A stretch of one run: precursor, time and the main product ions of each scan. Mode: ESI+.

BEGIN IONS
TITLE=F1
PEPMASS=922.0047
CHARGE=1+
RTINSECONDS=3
362.9238 3
362.9395 1
657.9027 3
677.8825 1
678.9565 1
720.7347 1
789.9808 1
790.8754 1
919.8050 1
922.0032 100
END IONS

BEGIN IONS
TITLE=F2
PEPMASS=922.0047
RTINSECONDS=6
432.1200 1
467.8225 2
516.2137 2
543.9559 1
809.6293 1
878.0817 1
919.0002 1
919.2681 2
922.0092 100
END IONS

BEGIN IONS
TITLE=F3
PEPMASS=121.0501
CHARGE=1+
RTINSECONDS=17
121.0496 100
121.0585 19
121.0830 2
121.0916 1
121.0999 2
121.1508 2
END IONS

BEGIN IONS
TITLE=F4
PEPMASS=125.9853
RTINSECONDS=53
104.1605 100
113.7667 77
END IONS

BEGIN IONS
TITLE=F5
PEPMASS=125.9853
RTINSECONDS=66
100.0753 100
100.0965 10
109.0738 42
109.0875 7
111.9752 54
111.9824 15
111.9980 5
END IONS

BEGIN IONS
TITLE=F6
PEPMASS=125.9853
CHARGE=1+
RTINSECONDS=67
100.0979 91
100.4147 100
101.3470 34
101.3544 77
113.9684 44
END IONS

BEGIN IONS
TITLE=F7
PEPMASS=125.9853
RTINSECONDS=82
100.9564 66
103.0564 59
106.9670 44
112.9194 23
120.9574 100
120.9708 21
END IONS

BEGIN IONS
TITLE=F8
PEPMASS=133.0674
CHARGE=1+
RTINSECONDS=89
105.0388 11
105.9526 15
107.0357 6
115.0489 11
115.0617 3
116.9327 13
117.9215 7
118.0277 11
118.0349 4
118.9214 14
119.0347 17
119.0438 8
133.0673 100
END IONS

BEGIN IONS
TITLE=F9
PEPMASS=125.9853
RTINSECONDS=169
102.0542 6
104.0099 100
104.0217 24
104.0311 11
104.0418 6
116.9271 5
116.9375 5
END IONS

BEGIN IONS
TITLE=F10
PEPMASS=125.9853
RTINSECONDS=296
124.9481 100
124.9587 20
124.9696 7
124.9958 4
END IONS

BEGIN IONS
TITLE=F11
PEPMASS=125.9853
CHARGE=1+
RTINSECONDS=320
109.8421 52
118.0809 100
END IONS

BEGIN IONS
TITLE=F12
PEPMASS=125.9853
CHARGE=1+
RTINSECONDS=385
100.9565 100
100.9894 3
105.9570 68
105.9690 21
108.0491 9
END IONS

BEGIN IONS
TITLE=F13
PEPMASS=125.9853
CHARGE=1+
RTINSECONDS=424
103.0572 66
103.0704 10
109.1013 100
109.1223 13
109.1297 4
112.0938 40
112.9384 44
END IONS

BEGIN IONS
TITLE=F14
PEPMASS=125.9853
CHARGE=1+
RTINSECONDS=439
110.0977 100
110.1087 25
110.1202 9
END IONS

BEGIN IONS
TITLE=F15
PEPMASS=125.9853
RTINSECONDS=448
100.9394 100
100.9525 46
100.9750 6
123.1741 5
END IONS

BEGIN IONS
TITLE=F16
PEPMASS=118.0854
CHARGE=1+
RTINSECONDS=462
100.1119 22
100.1219 5
100.9606 1
102.0904 8
102.0998 2
103.0075 1
104.0249 2
118.0874 100
END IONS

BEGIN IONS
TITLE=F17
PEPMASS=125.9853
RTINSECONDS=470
100.9587 100
100.9695 22
104.9522 15
109.0567 33
END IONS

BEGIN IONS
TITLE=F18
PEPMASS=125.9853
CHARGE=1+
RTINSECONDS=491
102.9533 100
END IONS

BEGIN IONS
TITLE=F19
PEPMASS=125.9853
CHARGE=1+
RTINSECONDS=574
100.9538 17
100.9611 6
103.0643 12
112.0948 34
112.1056 4
113.9409 100
113.9520 25
END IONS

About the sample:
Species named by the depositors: Environmental
Instrument: Agilent 6545 LC/Q-TOF
Sample: treatment: risperidone; material: ex vivo human gut microbiome community
Study: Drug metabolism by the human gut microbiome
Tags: Human microbiome, drug metabolism
Repository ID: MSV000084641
